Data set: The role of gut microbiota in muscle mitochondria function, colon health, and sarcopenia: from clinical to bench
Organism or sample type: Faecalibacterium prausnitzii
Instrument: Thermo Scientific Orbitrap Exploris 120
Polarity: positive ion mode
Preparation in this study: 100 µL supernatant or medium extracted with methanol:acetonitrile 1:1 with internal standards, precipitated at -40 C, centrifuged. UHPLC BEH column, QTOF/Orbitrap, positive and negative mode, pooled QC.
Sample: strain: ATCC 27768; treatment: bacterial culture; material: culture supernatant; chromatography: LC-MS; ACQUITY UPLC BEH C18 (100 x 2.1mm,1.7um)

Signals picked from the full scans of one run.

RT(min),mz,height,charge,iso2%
1.73,607.1,3.4e5,-,-
1.74,225.1,2.3e6,-,-
1.74,342.0,1.5e6,-,-
1.74,446.1,9.3e5,-,-
1.74,110.1,7.1e5,-,-
1.74,82.1,6.2e5,-,-
1.74,471.3,5.8e5,-,-
1.74,309.1,5.6e5,-,-
1.74,453.3,4.7e5,-,-
1.74,127.0,2.5e5,-,-
1.74,526.3,2.4e5,-,-
1.75,201.1,1.5e6,-,-
1.75,173.1,1.4e6,-,-
1.75,223.1,6.5e5,-,-
1.75,509.3,4.3e5,-,-
1.75,395.1,3.0e5,-,-
1.76,271.2,3.3e6,-,-
1.76,234.2,2.4e6,-,-
1.76,187.1,1.7e6,-,-
1.76,313.1,1.2e6,-,-
1.76,390.2,1.2e6,-,-
1.76,491.2,1.1e6,-,-
1.76,352.2,1.1e6,-,-
1.76,213.1,9.7e5,-,-
1.76,586.3,8.8e5,-,-
1.76,600.3,7.6e5,-,-
1.76,417.2,6.9e5,-,-
1.76,578.4,6.6e5,-,-
1.76,457.3,4.0e5,-,-
1.76,658.3,3.8e5,-,-
1.76,382.2,3.7e5,-,-
1.76,333.2,3.3e5,-,-
1.76,217.0,3.2e5,-,-
1.76,368.2,2.9e5,-,-
1.77,763.4,1.9e6,1,-
1.77,366.2,1.1e6,-,-
1.77,548.2,8.8e5,-,-
1.77,384.2,5.5e5,-,-
1.77,126.1,4.4e5,-,-
1.77,240.1,4.2e5,-,-
1.77,164.1,3.8e5,-,-
1.77,334.2,3.8e5,-,-
1.77,439.3,3.7e5,-,-
1.77,206.1,3.3e5,-,-
1.79,362.2,2.4e6,-,-
1.79,605.2,8.2e5,-,-
1.79,183.1,7.4e5,-,-
1.79,551.2,5.3e5,-,-
1.79,242.1,3.5e5,-,-
1.80,190.0,1.4e6,-,-
1.80,536.3,9.4e5,-,-
1.80,176.0,9.3e5,-,-
1.80,103.1,6.7e5,-,-
1.80,120.1,5.5e5,-,-
1.80,737.3,3.8e5,-,-
1.80,149.1,3.3e5,-,-
1.80,328.2,3.3e5,-,-
1.81,234.2,2.8e6,-,-
1.81,216.2,1.8e6,-,-
1.81,261.1,1.7e6,1,-
1.81,440.2,1.4e6,1,-
1.81,291.2,8.9e5,-,-
1.81,326.2,7.7e5,-,-
1.81,445.2,4.4e5,-,-
1.81,296.2,2.9e5,-,-
1.81,178.1,2.6e5,-,-
1.81,529.3,2.2e5,-,-
1.82,350.2,3.1e6,1,-
1.82,207.1,8.1e5,-,-
1.82,556.3,7.2e5,1,-
1.82,280.2,3.5e5,-,-
1.82,284.1,2.4e5,-,-
1.83,421.2,1.2e6,-,-
1.83,688.3,1.1e6,1,-
1.83,182.1,9.1e5,-,-
1.83,446.2,9.1e5,1,-
1.83,668.4,8.9e5,-,-
1.83,406.2,6.7e5,1,-
1.83,372.2,5.1e5,-,-
1.83,773.4,2.1e5,-,-
1.84,443.3,2.6e6,-,-
1.84,538.3,2.5e6,-,-
1.84,324.2,2.2e6,-,-
1.84,222.1,1.6e6,-,-
1.84,323.1,1.5e6,-,-
1.84,270.1,1.5e6,-,-
1.84,686.3,1.4e6,1,-
1.84,312.2,7.9e5,-,-
1.84,554.3,7.7e5,1,-
1.84,214.1,7.5e5,-,-
1.84,535.3,6.7e5,-,-
1.84,419.2,6.4e5,-,-
1.84,307.2,6.4e5,-,-
1.84,574.4,5.7e5,-,-
1.84,643.3,5.4e5,-,-
1.84,537.3,5.3e5,-,-
1.84,381.2,5.3e5,-,-
1.84,449.3,4.8e5,1,-
1.84,287.1,4.8e5,-,-
1.84,527.3,4.4e5,-,-
1.84,683.4,4.1e5,-,-
1.84,130.1,4.0e5,-,-
1.84,524.3,3.1e5,-,-
1.84,217.1,3.0e5,-,-
1.84,532.3,3.0e5,-,-
1.84,465.3,2.9e5,-,-
1.84,134.1,2.4e5,-,-
1.84,373.2,2.4e5,-,-
1.84,83.1,2.0e5,-,-
1.85,285.1,1.1e6,-,-
1.85,150.1,6.4e5,-,-
1.85,525.3,6.0e5,-,-
1.85,155.2,3.5e5,-,-
1.85,467.2,3.3e5,-,-
1.85,148.1,2.5e5,-,-
1.85,462.3,2.4e5,-,-
1.85,364.2,2.1e5,-,-
1.86,97.1,2.6e6,1,-
1.86,219.1,1.9e6,-,-
1.86,205.1,8.8e5,-,-
1.86,385.2,4.2e5,-,-
1.86,481.2,3.2e5,-,-
1.86,484.3,3.1e5,-,-
1.86,87.1,3.1e5,-,-
1.86,141.1,2.4e5,-,-
1.87,652.3,1.9e6,1,28
1.87,289.1,1.1e6,-,-
1.87,340.2,9.1e5,1,-
1.87,290.1,8.2e5,-,-
1.87,523.3,8.0e5,-,-
1.87,354.1,7.0e5,-,-
1.87,370.2,6.1e5,-,-
1.87,428.2,5.5e5,-,-
1.87,634.4,5.2e5,-,-
1.87,325.2,3.3e5,-,-
1.87,272.1,2.6e5,-,-
1.88,273.1,2.6e6,1,-
1.88,412.2,2.5e6,1,-
1.88,690.3,1.2e6,1,-
1.88,707.4,1.1e6,1,-
1.88,100.0,9.9e5,-,-
1.88,144.1,7.6e5,-,-
1.88,469.3,6.8e5,-,-
1.88,765.4,6.3e5,1,-
1.88,415.3,6.3e5,-,-
1.88,801.4,6.2e5,-,-
1.88,294.1,6.0e5,-,-
1.88,583.4,5.3e5,-,-
1.88,410.2,5.0e5,-,-
1.88,85.1,4.2e5,-,-
1.88,456.2,3.7e5,-,-
1.88,403.2,3.7e5,-,-
1.88,576.3,3.7e5,-,-
1.88,488.3,3.5e5,-,-
1.88,161.1,3.0e5,-,-
1.88,411.2,2.9e5,-,-
1.88,601.3,2.8e5,-,-
1.88,458.3,2.6e5,-,-
1.88,569.4,2.5e5,-,-
1.88,575.4,2.5e5,-,-
1.88,206.1,2.3e5,-,-
1.88,603.3,2.3e5,-,-
1.88,714.4,2.2e5,-,-
1.90,215.1,2.5e6,-,-
1.90,380.2,2.1e6,-,-
1.90,259.1,1.8e6,-,-
1.90,228.1,1.0e6,-,-
1.90,168.1,8.4e5,-,-
1.90,725.4,4.1e5,-,-
1.90,552.4,3.3e5,-,-
1.90,405.2,2.5e5,-,-
1.91,497.2,4.7e5,-,-
1.91,703.4,3.2e5,-,-
1.91,241.1,3.0e5,-,-
1.91,430.3,2.8e5,-,-
1.91,402.2,2.7e5,-,-
1.91,775.4,2.3e5,-,-
1.91,670.3,2.0e5,-,-
1.92,473.3,2.4e6,1,-
1.92,428.3,2.2e6,-,-
1.92,247.1,1.7e6,-,-
1.92,408.2,1.6e6,-,-
1.92,326.2,1.4e6,-,-
1.92,495.3,6.7e5,1,-
1.92,689.4,5.4e5,1,-
1.92,283.1,4.0e5,-,-
1.92,431.2,3.7e5,-,-
1.92,627.4,3.6e5,-,-
1.92,348.2,3.5e5,-,-
1.92,517.2,2.9e5,-,-
1.92,453.2,2.4e5,-,-
1.93,298.1,1.7e6,1,20
1.93,186.1,1.4e6,-,-
1.93,184.1,1.2e6,-,-
1.93,183.1,8.5e5,-,-
1.93,152.1,8.0e5,-,-
1.93,163.1,7.6e5,-,-
1.93,558.3,5.7e5,-,-
1.93,156.1,5.5e5,-,-
1.93,503.3,4.8e5,-,-
